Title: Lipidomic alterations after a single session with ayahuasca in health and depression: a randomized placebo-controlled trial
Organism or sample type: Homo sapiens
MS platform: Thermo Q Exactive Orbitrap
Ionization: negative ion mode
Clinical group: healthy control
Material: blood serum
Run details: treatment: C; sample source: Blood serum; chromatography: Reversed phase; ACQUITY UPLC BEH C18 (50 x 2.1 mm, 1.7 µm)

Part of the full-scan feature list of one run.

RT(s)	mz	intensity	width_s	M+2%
573	562.289	2.0e5	39	-
573	122.033	1.8e5	4	-
573	378.059	1.6e5	14	-
573	614.985	1.5e5	14	-
573	408.870	1.1e5	6	-
573	231.087	1.0e5	18	-
573	512.327	1.8e5	16	-
574	299.186	1.6e5	7	-
575	241.145	1.8e5	43	-
575	545.015	1.6e5	12	-
575	134.865	1.4e5	10	-
575	431.030	1.2e5	4	-
576	239.129	1.5e5	9	-
576	492.247	1.3e5	9	-
576	118.918	1.2e5	4	-
576	216.989	1.9e5	7	-
576	264.946	1.6e5	20	-
576	694.249	1.4e5	6	-
576	635.562	1.3e5	6	-
576	257.052	1.0e5	10	-
576	116.921	8.3e4	5	-
577	285.271	1.5e5	21	-
578	229.108	1.5e5	4	-
578	204.026	1.3e5	7	-
578	215.129	1.3e5	9	-
578	644.357	1.3e5	12	-
579	327.145	1.4e5	3	-
579	379.055	1.3e5	6	-
579	293.891	1.2e5	11	-
580	313.931	3.2e5	59	-
580	461.240	1.3e5	5	-
581	169.929	4.9e5	80	-
581	268.901	1.4e5	22	-
581	122.033	1.2e5	7	-
581	496.339	1.0e5	6	-
581	225.113	1.3e5	36	-
581	389.182	1.2e5	4	-
581	816.577	1.2e5	4	-
581	391.306	1.1e5	5	-
582	217.014	4.1e5	29	-
582	393.268	1.8e5	7	-
582	532.982	1.7e5	13	-
582	345.155	1.6e5	19	-
582	275.026	1.6e5	9	-
582	298.247	1.3e5	7	-
582	343.176	1.3e5	8	-
582	677.290	1.2e5	4	-
582	355.978	1.1e5	8	-
582	344.999	1.0e5	11	-
583	363.042	1.7e5	26	-
583	490.873	1.7e5	12	-
583	743.294	1.6e5	5	-
583	113.061	1.6e5	17	-
583	259.119	1.4e5	4	-
583	453.395	1.4e5	6	-
583	267.233	1.1e5	14	-
583	141.012	2.7e5	37	-
583	459.261	1.8e5	16	-
583	378.985	1.7e5	26	-
583	375.166	1.6e5	21	-
583	465.043	1.3e5	14	-
584	526.332	2.0e5	7	-
584	761.598	1.9e5	6	-
584	276.931	1.7e5	42	-
584	173.118	1.4e5	14	-
584	473.239	1.0e5	6	-
585	525.309	1.3e5	11	-
585	403.234	1.3e5	7	-
586	234.976	1.3e5	11	-
586	209.004	1.1e5	4	-
586	431.030	1.8e5	5	-
586	301.078	1.6e5	18	-
586	351.221	1.3e5	7	-
586	169.017	1.3e5	4	-
586	551.363	9.6e4	6	-
586	518.300	8.8e4	7	-
587	141.012	1.9e5	8	-
587	375.203	1.6e5	15	-
587	241.181	1.4e5	8	-
587	445.244	1.3e5	6	-
587	112.002	1.3e5	16	-
587	418.913	1.0e5	10	-
588	271.228	2.0e5	22	-
588	371.171	1.3e5	9	-
589	353.342	3.0e5	24	-
589	633.326	1.8e5	19	-
589	118.918	1.5e5	7	-
589	312.899	8.5e4	6	-
589	137.027	5.0e5	12	-
589	550.529	3.1e5	12	-
589	227.129	1.7e5	18	-
589	871.626	1.6e5	8	-
589	711.304	1.3e5	7	-
589	359.208	1.2e5	9	-
590	159.976	1.7e5	5	-
590	299.186	1.4e5	7	-
590	122.033	1.4e5	7	-
590	215.165	1.3e5	9	-
591	597.350	1.8e5	14	-
591	512.328	1.5e5	14	-
591	234.158	1.4e5	14	-
591	644.356	1.4e5	3	-
591	289.129	1.3e5	8	-
591	463.328	1.2e5	5	-
591	156.998	2.3e5	47	-
591	287.912	1.4e5	6	-
591	690.561	1.3e5	4	-
591	619.327	1.2e5	9	-
592	490.250	1.8e5	5	-
592	693.247	1.7e5	6	-
593	619.567	1.9e5	19	-
593	101.061	1.6e5	32	-
593	245.103	1.1e5	11	-
593	311.902	1.0e5	4	-
594	603.306	2.3e5	9	-
594	148.970	1.8e5	38	-
594	445.259	1.6e5	4	-
594	473.279	1.5e5	13	-
594	715.287	1.3e5	6	-
594	474.853	1.3e5	6	-
594	669.257	1.2e5	3	-
594	471.292	2.2e5	8	-
594	197.963	2.1e5	29	-
594	127.040	1.5e5	8	-
594	465.352	1.3e5	11	-
595	217.089	2.0e5	22	-
595	375.166	1.9e5	12	-
595	216.988	1.7e5	4	-
595	257.052	1.7e5	13	-
595	209.934	1.2e5	8	-
596	558.302	2.8e5	21	-
596	465.335	2.2e5	8	-
596	412.950	1.3e5	13	-
596	413.220	1.0e5	6	-
596	314.916	1.4e5	10	-
596	459.261	1.3e5	7	-
596	245.997	1.2e5	7	-
597	467.286	3.2e5	10	-
597	531.283	1.6e5	5	-
597	169.017	1.3e5	7	-
598	199.134	2.1e5	12	-
598	713.298	1.6e5	4	-
598	465.040	1.5e5	4	-
598	828.282	1.4e5	12	-
598	200.174	1.2e5	9	-
599	495.344	2.2e5	4	-
599	509.316	1.7e5	7	-
599	255.124	1.5e5	24	-
599	854.594	9.9e4	7	-
599	294.179	1.6e5	13	-
600	301.011	1.5e5	19	-
601	403.197	1.8e5	27	-
601	359.208	1.7e5	4	-
601	389.218	1.2e5	8	-
601	187.134	1.2e5	8	-
601	653.584	2.8e5	12	-
601	257.140	2.3e5	106	-
601	243.160	1.9e5	17	-
601	445.243	1.8e5	13	-
601	407.187	1.7e5	10	-
601	378.985	1.5e5	7	-
601	677.609	1.4e5	14	-
601	418.954	1.3e5	6	-
603	471.281	1.6e5	12	-
603	234.158	1.6e5	13	-
603	140.972	1.5e5	28	-
603	401.181	1.2e5	6	-
604	415.197	1.8e5	11	-
604	465.280	3.1e5	8	-
604	118.918	1.5e5	6	-
605	239.129	2.2e5	32	-
605	299.150	2.0e5	55	-
605	146.025	1.8e5	65	-
605	331.176	1.5e5	5	-
606	180.067	1.5e5	22	-
606	409.405	3.8e5	28	-
606	681.302	2.6e5	7	-
606	215.010	2.4e5	65	-
606	241.145	2.1e5	14	-
606	168.020	2.1e5	27	-
606	371.171	2.0e5	8	-
606	285.207	1.9e5	16	-
606	323.221	1.7e5	5	-
606	287.911	1.6e5	9	-
606	361.224	1.4e5	5	-
607	561.326	3.9e5	23	-
607	280.974	2.0e5	4	-
607	363.043	1.7e5	11	-
607	101.061	1.7e5	9	-
607	661.347	1.7e5	12	-
608	217.014	3.6e5	10	-
608	301.166	2.3e5	19	-
608	490.251	2.2e5	10	-
608	820.314	2.2e5	10	-
608	879.280	2.1e5	5	-
608	359.208	2.1e5	9	-
608	159.976	1.8e5	18	-
608	283.192	1.5e5	8	-
608	537.678	1.4e5	5	-
608	124.848	1.3e5	9	-
